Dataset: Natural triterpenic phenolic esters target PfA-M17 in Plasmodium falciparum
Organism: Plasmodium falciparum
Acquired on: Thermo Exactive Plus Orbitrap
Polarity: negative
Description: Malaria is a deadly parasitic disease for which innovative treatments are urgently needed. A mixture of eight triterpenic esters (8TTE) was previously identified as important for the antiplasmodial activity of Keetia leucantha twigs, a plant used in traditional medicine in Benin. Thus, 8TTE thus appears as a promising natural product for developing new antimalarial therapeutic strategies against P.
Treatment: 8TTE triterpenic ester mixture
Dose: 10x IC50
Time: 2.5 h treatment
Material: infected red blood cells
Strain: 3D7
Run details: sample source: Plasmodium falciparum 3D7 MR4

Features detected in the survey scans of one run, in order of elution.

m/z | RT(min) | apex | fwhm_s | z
114.056 | 1.41 | 4.8e6 | 2 | -
320.074 | 1.41 | 3.3e6 | 11 | -
118.051 | 1.42 | 2.3e6 | 11 | -
328.127 | 1.42 | 7.7e5 | 12 | -
561.174 | 1.42 | 6.8e5 | 10 | 1
130.062 | 1.42 | 6.2e5 | 5 | -
130.050 | 1.43 | 2.1e6 | 3 | -
323.077 | 1.43 | 1.9e6 | 14 | -
272.089 | 1.43 | 5.8e5 | 15 | -
281.030 | 1.43 | 5.7e5 | 14 | -
89.024 | 1.45 | 2.6e6 | 5 | -
297.121 | 1.45 | 9.0e5 | 7 | 1
131.046 | 1.46 | 1.9e6 | 4 | -
458.180 | 1.46 | 5.4e5 | 8 | 1
174.956 | 1.46 | 5.2e5 | 6 | -
88.040 | 1.47 | 2.2e6 | 9 | -
387.143 | 1.47 | 7.5e5 | 6 | 1
149.045 | 1.47 | 5.5e5 | 11 | -
96.969 | 1.47 | 5.3e5 | 3 | -
215.032 | 1.49 | 8.8e5 | 13 | 1
425.145 | 1.50 | 1.0e6 | 14 | -
294.119 | 1.51 | 2.1e6 | 9 | 1
130.050 | 1.51 | 1.1e6 | 6 | -
89.024 | 1.52 | 1.7e6 | 7 | -
119.034 | 1.52 | 1.6e6 | 14 | -
237.084 | 1.54 | 6.9e5 | 4 | -
154.062 | 1.55 | 9.6e5 | 15 | 1
113.024 | 1.55 | 6.5e5 | 6 | -
196.058 | 1.56 | 5.1e5 | 12 | 1
156.990 | 1.57 | 1.7e6 | 9 | -
324.082 | 1.57 | 1.3e6 | 11 | 1
116.928 | 1.58 | 6.9e5 | 12 | -
116.071 | 1.58 | 5.8e5 | 2 | -
222.014 | 1.59 | 1.3e6 | 11 | -
321.079 | 1.59 | 6.3e5 | 15 | 1
96.969 | 1.63 | 6.7e5 | 10 | -
296.134 | 1.64 | 3.8e6 | 6 | 1
299.137 | 1.66 | 1.8e6 | 6 | 1
255.132 | 1.67 | 3.1e6 | 5 | 1
211.001 | 1.67 | 1.4e6 | 8 | 1
